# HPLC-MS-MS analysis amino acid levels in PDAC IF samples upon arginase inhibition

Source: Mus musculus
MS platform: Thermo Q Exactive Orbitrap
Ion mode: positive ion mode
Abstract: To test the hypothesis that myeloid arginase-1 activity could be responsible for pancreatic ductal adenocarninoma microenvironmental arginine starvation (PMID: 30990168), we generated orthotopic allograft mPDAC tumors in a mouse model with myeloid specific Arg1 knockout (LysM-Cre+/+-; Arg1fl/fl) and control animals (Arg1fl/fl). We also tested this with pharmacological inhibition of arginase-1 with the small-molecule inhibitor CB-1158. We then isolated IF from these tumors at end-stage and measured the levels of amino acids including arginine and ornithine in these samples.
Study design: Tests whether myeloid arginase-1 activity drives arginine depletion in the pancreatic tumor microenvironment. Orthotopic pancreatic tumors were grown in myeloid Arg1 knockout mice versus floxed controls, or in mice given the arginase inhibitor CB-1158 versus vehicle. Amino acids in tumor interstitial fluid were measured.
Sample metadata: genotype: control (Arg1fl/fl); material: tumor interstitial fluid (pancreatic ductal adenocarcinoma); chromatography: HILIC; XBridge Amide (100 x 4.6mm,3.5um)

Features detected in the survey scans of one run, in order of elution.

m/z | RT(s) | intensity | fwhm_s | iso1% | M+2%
294.9630 | 597 | 1.2e5 | 20 | - | -
268.8794 | 597 | 1.2e5 | 18 | - | -
187.0086 | 598 | 5.9e5 | 28 | - | -
105.0299 | 598 | 2.2e5 | 11 | - | -
104.9555 | 598 | 2.1e5 | 10 | - | -
186.9075 | 598 | 2.0e5 | 18 | - | -
187.0847 | 598 | 1.9e5 | 18 | - | -
146.0266 | 598 | 1.1e5 | 20 | - | -
178.9927 | 598 | 8.4e4 | 34 | - | -
64.0135 | 599 | 3.6e5 | 7 | - | -
164.9478 | 599 | 2.2e5 | 50 | - | -
105.4963 | 599 | 8.4e4 | 17 | - | -
186.9698 | 601 | 2.4e5 | 13 | - | -
187.0164 | 601 | 1.8e5 | 29 | - | -
121.9743 | 601 | 1.7e5 | 47 | - | -
185.8104 | 601 | 1.2e5 | 22 | - | -
188.1911 | 601 | 1.1e5 | 28 | - | -
104.4931 | 601 | 1.0e5 | 31 | - | -
293.9622 | 602 | 4.5e5 | 41 | - | -
227.9908 | 602 | 4.2e5 | 42 | - | -
457.9684 | 602 | 2.1e5 | 45 | - | -
309.9369 | 604 | 1.0e5 | 14 | - | -
62.9804 | 604 | 7.2e4 | 22 | - | -
67.0417 | 604 | 6.0e4 | 24 | - | -
105.0058 | 605 | 2.0e5 | 11 | - | -
75.0570 | 605 | 1.9e5 | 31 | - | -
104.9970 | 606 | 5.2e5 | 10 | - | -
144.9846 | 606 | 2.6e5 | 38 | - | -
129.9567 | 606 | 2.0e5 | 41 | - | -
130.9576 | 606 | 1.1e5 | 37 | - | -
414.9545 | 606 | 1.1e5 | 13 | - | -
91.0582 | 606 | 8.8e4 | 136 | - | -
189.9695 | 606 | 8.4e4 | 18 | - | -
178.9249 | 606 | 7.1e4 | 29 | - | -
247.0038 | 606 | 7.0e4 | 33 | - | -
349.9959 | 606 | 6.8e4 | 27 | - | -
162.9507 | 608 | 6.4e5 | 53 | - | -
344.9840 | 608 | 5.6e5 | 55 | - | -
434.9836 | 608 | 4.8e5 | 38 | - | -
289.9750 | 608 | 4.5e5 | 27 | - | -
426.9867 | 608 | 3.5e5 | 46 | - | -
453.9807 | 608 | 2.7e5 | 22 | - | -
104.9992 | 608 | 2.1e5 | 13 | - | -
492.9411 | 608 | 1.3e5 | 23 | - | -
125.0759 | 608 | 1.1e5 | 27 | - | -
432.9205 | 608 | 7.4e4 | 18 | - | -
496.9570 | 608 | 5.1e4 | 17 | - | -
64.0022 | 608 | 3.8e4 | 9 | - | -
104.9806 | 609 | 2.7e5 | 8 | - | -
497.9662 | 609 | 1.3e5 | 17 | - | -
232.9798 | 609 | 1.1e5 | 18 | - | -
174.0137 | 609 | 8.5e4 | 10 | - | -
327.9596 | 609 | 7.2e4 | 11 | - | -
183.0828 | 609 | 6.6e4 | 20 | - | -
322.9694 | 609 | 5.7e4 | 15 | - | -
267.9929 | 611 | 2.0e5 | 25 | - | -
350.9180 | 611 | 1.9e5 | 26 | - | -
323.0017 | 611 | 6.2e4 | 26 | - | -
148.0965 | 611 | 6.1e4 | 17 | - | -
64.0178 | 612 | 2.7e5 | 21 | - | -
410.9385 | 612 | 1.4e5 | 34 | - | -
310.9307 | 612 | 8.2e4 | 26 | - | -
271.9728 | 612 | 7.2e4 | 13 | - | -
200.9746 | 612 | 6.2e4 | 29 | - | -
426.9304 | 612 | 6.0e4 | 11 | - | -
344.9275 | 612 | 6.0e4 | 13 | - | -
120.9616 | 612 | 5.8e4 | 10 | - | -
145.9981 | 612 | 4.4e4 | 10 | - | -
104.9793 | 613 | 2.3e5 | 11 | - | -
328.9351 | 613 | 1.6e5 | 31 | - | -
107.9667 | 613 | 1.1e5 | 16 | - | -
306.9532 | 613 | 9.4e4 | 11 | - | -
393.2853 | 613 | 8.0e4 | 83 | - | -
383.9516 | 613 | 6.3e4 | 13 | - | -
202.9590 | 615 | 7.9e4 | 18 | - | -
186.9741 | 615 | 5.9e4 | 8 | - | -
415.2105 | 615 | 3.7e4 | 56 | - | -
371.9777 | 616 | 3.4e5 | 27 | - | -
278.9438 | 616 | 1.1e5 | 17 | - | -
187.0113 | 616 | 9.0e4 | 10 | - | -
298.1365 | 616 | 5.5e4 | 13 | - | -
106.9505 | 616 | 4.9e4 | 11 | - | -
164.9299 | 618 | 5.6e5 | 27 | - | -
332.9516 | 618 | 3.5e5 | 16 | - | -
202.9433 | 618 | 2.7e5 | 19 | - | -
246.9330 | 618 | 2.6e5 | 30 | - | -
104.0083 | 618 | 1.6e5 | 44 | - | -
458.9440 | 618 | 1.4e5 | 23 | - | -
104.9555 | 618 | 8.8e4 | 9 | - | -
117.0842 | 618 | 8.4e4 | 114 | - | -
366.9503 | 618 | 7.5e4 | 14 | - | -
406.9099 | 618 | 7.2e4 | 14 | - | -
186.9070 | 618 | 7.1e4 | 7 | - | -
391.9393 | 618 | 7.0e4 | 17 | - | -
228.2317 | 618 | 6.1e4 | 23 | - | -
345.9874 | 618 | 5.6e4 | 19 | - | -
223.0080 | 618 | 5.4e4 | 53 | - | -
406.9674 | 618 | 5.2e4 | 14 | - | -
387.9512 | 618 | 5.0e4 | 17 | - | -
178.0587 | 618 | 4.5e4 | 20 | - | -
494.9208 | 618 | 4.4e4 | 13 | - | -
169.9798 | 618 | 4.2e4 | 7 | - | -
142.9479 | 619 | 5.5e5 | 33 | - | -
75.0570 | 619 | 1.7e5 | 6 | - | -
244.9595 | 619 | 1.0e5 | 16 | - | -
310.9124 | 619 | 1.0e5 | 19 | - | -
183.9743 | 619 | 9.7e4 | 28 | - | -
480.9255 | 619 | 9.5e4 | 13 | - | -
329.9667 | 619 | 9.1e4 | 19 | - | -
305.9487 | 619 | 7.9e4 | 27 | - | -
348.9254 | 619 | 7.4e4 | 18 | - | -
185.0918 | 619 | 7.0e4 | 21 | - | -
160.9584 | 619 | 6.4e4 | 23 | - | -
276.1550 | 619 | 6.4e4 | 30 | - | -
209.0515 | 619 | 6.1e4 | 25 | - | -
331.0603 | 619 | 5.1e4 | 7 | - | -
213.1229 | 619 | 3.7e4 | 99 | - | -
268.9150 | 620 | 3.7e5 | 24 | - | -
376.9412 | 620 | 3.5e5 | 27 | - | -
147.9979 | 620 | 2.0e5 | 52 | - | -
398.9231 | 620 | 1.7e5 | 11 | - | -
324.9069 | 620 | 1.5e5 | 16 | - | -
250.1777 | 620 | 1.5e5 | 9 | - | -
167.0581 | 620 | 1.4e5 | 8 | - | -
436.9620 | 620 | 1.2e5 | 21 | - | -
280.0915 | 620 | 1.1e5 | 6 | - | -
296.0655 | 620 | 1.0e5 | 14 | - | -
376.3412 | 620 | 1.0e5 | 34 | - | -
270.9120 | 620 | 9.7e4 | 20 | - | -
402.0973 | 620 | 9.5e4 | 7 | - | -
266.1513 | 620 | 9.0e4 | 9 | - | -
375.0973 | 620 | 8.9e4 | 10 | - | -
151.0839 | 620 | 7.8e4 | 16 | - | -
304.0607 | 620 | 6.5e4 | 6 | - | -
359.1238 | 620 | 6.5e4 | 10 | - | -
232.1155 | 620 | 6.2e4 | 7 | - | -
366.8910 | 620 | 5.6e4 | 16 | - | -
308.9072 | 620 | 5.1e4 | 7 | - | -
271.0267 | 620 | 3.6e4 | 14 | - | -
123.0551 | 622 | 7.0e5 | 57 | - | -
210.9562 | 622 | 6.7e5 | 20 | - | -
262.9813 | 622 | 6.3e5 | 52 | - | -
205.0347 | 622 | 3.2e5 | 29 | - | -
294.9383 | 622 | 2.6e5 | 24 | - | -
146.9253 | 622 | 2.3e5 | 25 | - | -
316.9202 | 622 | 2.0e5 | 17 | - | -
180.9037 | 622 | 1.6e5 | 31 | - | -
474.0454 | 622 | 1.4e5 | 10 | - | -
272.9567 | 622 | 1.4e5 | 20 | - | -
284.8885 | 622 | 1.4e5 | 16 | - | -
218.9171 | 622 | 1.0e5 | 17 | - | -
204.9404 | 622 | 1.0e5 | 18 | - | -
268.1882 | 622 | 9.5e4 | 7 | - | -
115.0695 | 622 | 8.4e4 | 200 | - | -
152.0219 | 622 | 8.3e4 | 14 | - | -
281.0898 | 622 | 7.7e4 | 10 | - | -
414.8969 | 622 | 4.4e4 | 9 | - | -
310.0398 | 623 | 4.7e5 | 16 | 8 | -
392.0427 | 623 | 2.4e5 | 13 | - | -
223.9459 | 623 | 2.0e5 | 29 | 27 | -
360.9578 | 623 | 1.1e5 | 23 | - | -
265.1113 | 623 | 9.5e4 | 9 | - | -
247.9644 | 623 | 9.1e4 | 20 | - | -
378.9203 | 623 | 6.0e4 | 13 | - | -
474.9183 | 623 | 5.2e4 | 9 | - | -
120.9707 | 623 | 4.8e4 | 12 | - | -
452.9364 | 623 | 4.7e4 | 10 | - | -
220.9142 | 623 | 4.0e4 | 14 | - | -
233.0784 | 623 | 3.7e4 | 24 | - | -
266.9227 | 625 | 2.6e5 | 14 | - | -
134.0687 | 625 | 1.9e5 | 13 | - | -
258.9357 | 625 | 1.4e5 | 14 | - | -
226.9042 | 625 | 1.0e5 | 20 | - | -
392.9150 | 625 | 7.6e4 | 13 | - | -
148.0843 | 625 | 5.2e4 | 9 | - | -
266.1594 | 625 | 4.6e4 | 6 | - | -
226.9301 | 626 | 2.2e5 | 17 | - | -
302.9733 | 626 | 1.0e5 | 20 | - | -
153.0632 | 626 | 8.9e4 | 25 | - | -
332.8942 | 626 | 8.2e4 | 14 | - | -
109.0759 | 626 | 7.3e4 | 30 | - | -
442.9608 | 626 | 6.8e4 | 16 | - | -
292.8757 | 626 | 6.3e4 | 9 | - | -
112.0901 | 626 | 5.8e4 | 12 | - | -
288.9304 | 626 | 5.7e4 | 13 | - | -
282.8964 | 626 | 5.0e4 | 16 | - | -
243.9486 | 626 | 4.9e4 | 19 | - | -
120.9616 | 626 | 4.7e4 | 9 | - | -
89.0685 | 626 | 3.6e4 | 15 | - | -
75.0634 | 626 | 3.1e4 | 80 | - | -
288.0579 | 628 | 4.4e5 | 19 | - | -
168.9459 | 628 | 4.1e5 | 14 | - | -
234.9175 | 628 | 2.6e5 | 16 | - | -
250.8915 | 628 | 1.4e5 | 16 | - | -
186.9121 | 628 | 1.3e5 | 19 | - | -
211.2729 | 628 | 1.3e5 | 36 | - | -
296.9176 | 628 | 1.2e5 | 16 | - | -
162.8993 | 628 | 7.8e4 | 45 | - | -
202.8857 | 628 | 6.9e4 | 19 | - | -
274.9098 | 628 | 6.1e4 | 16 | - | -
